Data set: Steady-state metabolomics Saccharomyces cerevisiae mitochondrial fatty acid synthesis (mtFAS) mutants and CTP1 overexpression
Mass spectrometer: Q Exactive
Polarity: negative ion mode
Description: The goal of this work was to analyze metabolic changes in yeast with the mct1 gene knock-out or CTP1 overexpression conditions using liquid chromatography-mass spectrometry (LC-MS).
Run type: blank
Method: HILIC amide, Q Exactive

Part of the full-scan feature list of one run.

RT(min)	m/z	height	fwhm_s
1.80	97.005	2.7e6	5
1.80	138.031	2.6e6	4
1.80	180.032	1.9e6	6
1.80	123.032	1.7e6	6
1.80	214.093	1.7e6	6
1.80	148.071	1.5e6	12
1.80	173.058	1.5e6	4
1.80	174.031	1.4e6	9
1.80	185.066	1.3e6	11
1.80	98.036	1.3e6	8
1.80	171.055	1.2e6	3
1.80	140.026	2.0e6	6
1.80	110.044	1.9e6	5
1.80	262.084	1.8e6	2
1.80	238.073	1.5e6	4
1.80	213.053	1.5e6	6
1.80	91.013	1.4e6	7
1.80	95.062	1.3e6	12
1.81	207.139	6.7e6	1
1.81	211.134	5.1e6	1
1.81	205.160	2.9e6	3
1.81	267.100	2.8e6	3
1.81	135.971	1.2e6	1
1.81	278.116	3.3e6	3
1.81	307.142	1.4e6	2
1.81	283.131	1.2e6	2
1.82	124.015	4.2e6	1
1.82	103.031	1.8e6	8
1.82	101.000	1.6e6	8
1.82	121.056	1.3e6	2
1.83	82.030	5.8e6	2
1.83	82.041	5.4e6	2
1.83	374.245	4.6e6	2
1.84	255.233	4.7e6	6
1.84	253.217	2.1e6	4
1.84	281.248	1.5e6	11
1.84	134.047	1.3e6	4
1.85	134.895	5.3e6	1
1.85	223.028	2.2e6	5
1.88	263.165	2.9e6	3
1.88	106.045	1.9e6	4
1.88	283.264	3.0e6	7
1.88	136.892	2.6e6	2
1.90	82.041	3.9e6	2
1.90	249.150	1.8e6	4
1.90	134.895	7.7e6	1
1.93	82.041	5.6e6	2
1.93	134.895	4.8e6	1
1.93	122.073	1.6e6	1
1.93	235.074	1.5e6	2
1.93	276.100	1.4e6	2
1.93	182.047	5.8e6	2
1.93	82.030	5.2e6	3
1.93	117.021	5.0e6	1
1.93	141.021	3.4e6	1
1.93	121.028	2.8e6	1
1.93	132.040	2.6e6	2
1.93	249.089	2.1e6	2
1.93	145.016	2.1e6	1
1.93	197.058	1.9e6	2
1.93	250.084	1.7e6	2
1.93	239.069	1.7e6	2
1.93	279.111	1.7e6	1
1.96	82.041	6.2e6	2
1.96	110.036	4.8e6	2
1.96	106.046	2.3e6	2
1.96	133.016	1.5e6	1
1.96	168.032	1.4e6	1
1.96	128.026	1.2e6	1
1.96	103.018	1.2e6	2
1.96	256.084	1.2e6	2
1.96	117.021	4.3e6	2
1.96	81.046	4.1e6	4
1.96	141.021	3.9e6	2
1.96	251.105	3.8e6	2
1.96	131.045	3.5e6	4
1.96	176.083	2.7e6	6
1.96	186.042	2.4e6	2
1.96	118.005	2.3e6	2
1.96	250.084	2.1e6	2
1.96	160.071	2.1e6	4
1.96	267.100	2.1e6	2
1.96	129.034	2.0e6	2
1.96	305.127	1.8e6	2
1.96	199.082	1.6e6	6
1.96	167.036	1.6e6	2
1.96	202.110	1.5e6	6
1.96	92.014	1.4e6	10
1.96	201.042	1.3e6	2
1.96	134.056	1.3e6	4
1.96	133.057	1.3e6	2
1.96	308.126	1.2e6	3
1.99	106.037	3.0e6	2
1.99	108.021	7.1e6	2
1.99	82.030	6.6e6	3
1.99	104.026	5.3e6	2
1.99	118.005	5.0e6	2
1.99	132.021	4.1e6	2
1.99	106.046	3.4e6	5
1.99	186.042	3.0e6	2
1.99	97.005	2.9e6	2
1.99	130.029	2.2e6	4
1.99	106.005	1.9e6	4
1.99	106.047	1.8e6	2
1.99	134.040	1.7e6	8
1.99	123.031	1.6e6	3
1.99	108.034	1.4e6	2
1.99	194.047	1.3e6	6
2.00	82.041	6.5e6	2
2.00	110.036	5.6e6	3
2.00	121.028	5.2e6	2
2.00	106.037	4.5e6	1
2.00	132.061	3.0e6	2
2.00	133.016	2.6e6	1
2.00	168.032	2.3e6	3
2.00	77.014	2.2e6	6
2.00	103.018	1.7e6	2
2.00	176.998	1.6e6	2
2.00	209.058	1.6e6	3
2.00	103.031	1.5e6	2
2.00	120.044	1.3e6	2
2.00	148.015	1.3e6	2
2.01	117.021	7.7e6	2
2.01	106.045	7.7e6	1
2.01	141.021	6.7e6	2
2.01	82.030	5.8e6	1
2.01	108.040	4.2e6	2
2.01	144.044	4.1e6	2
2.01	124.015	4.0e6	2
2.01	144.021	3.9e6	2
2.01	146.047	3.7e6	2
2.01	197.058	3.2e6	2
2.01	198.042	3.1e6	2
2.01	238.085	2.9e6	2
2.01	102.010	2.9e6	2
2.01	156.032	2.8e6	3
2.01	171.031	2.7e6	2
2.01	253.084	2.5e6	2
2.01	120.061	2.4e6	4
2.01	213.053	2.0e6	2
2.01	221.058	2.0e6	2
2.01	215.069	2.0e6	3
2.01	147.040	1.9e6	2
2.01	144.032	1.7e6	2
2.01	180.032	1.7e6	2
2.01	183.031	1.7e6	2
2.01	183.042	1.7e6	2
2.01	232.084	1.6e6	1
2.02	293.176	2.7e6	3
2.02	82.030	7.0e6	5
2.02	82.041	6.8e6	2
2.02	81.046	4.4e6	1
2.03	115.030	5.7e6	6
2.03	130.046	3.4e6	4
2.03	129.046	2.5e6	4
2.04	82.041	6.8e6	1
2.04	106.038	4.5e6	2
2.04	106.037	2.5e6	1
2.05	103.018	1.4e6	5
2.05	107.013	1.2e6	1
2.06	134.895	6.7e6	1
2.06	94.041	2.2e6	5
2.06	218.105	2.4e6	1
2.06	282.111	2.3e6	2
2.06	257.115	2.2e6	1
2.06	239.069	2.2e6	1
2.06	254.116	2.1e6	1
2.06	217.073	2.1e6	2
2.06	218.068	2.0e6	1
2.06	296.126	1.8e6	2
2.06	186.067	1.7e6	4
2.06	305.127	1.7e6	1
2.06	134.047	1.6e6	3
2.06	180.078	1.5e6	2
2.06	94.005	1.4e6	3
2.06	192.042	1.3e6	4
2.06	192.078	1.2e6	3
2.07	124.015	3.1e6	3
2.07	90.013	1.7e6	2
2.10	117.021	5.0e6	6
2.10	141.021	4.4e6	1
2.10	121.028	3.9e6	1
2.10	145.016	3.0e6	1
2.10	118.005	2.8e6	1
2.10	106.005	1.6e6	2
2.11	231.100	1.5e6	3
2.12	157.124	3.0e6	4
2.13	82.030	7.4e6	3
2.13	107.038	4.8e6	3
2.13	121.028	3.2e6	3
2.13	122.056	1.9e6	3
2.13	106.049	1.4e6	3
2.13	81.046	4.2e6	9
2.13	104.026	3.8e6	3
2.13	279.111	2.9e6	2
2.13	227.069	2.7e6	2
2.13	262.084	2.4e6	3
2.13	119.045	2.3e6	3
2.13	129.034	2.1e6	3
2.13	277.095	1.9e6	2
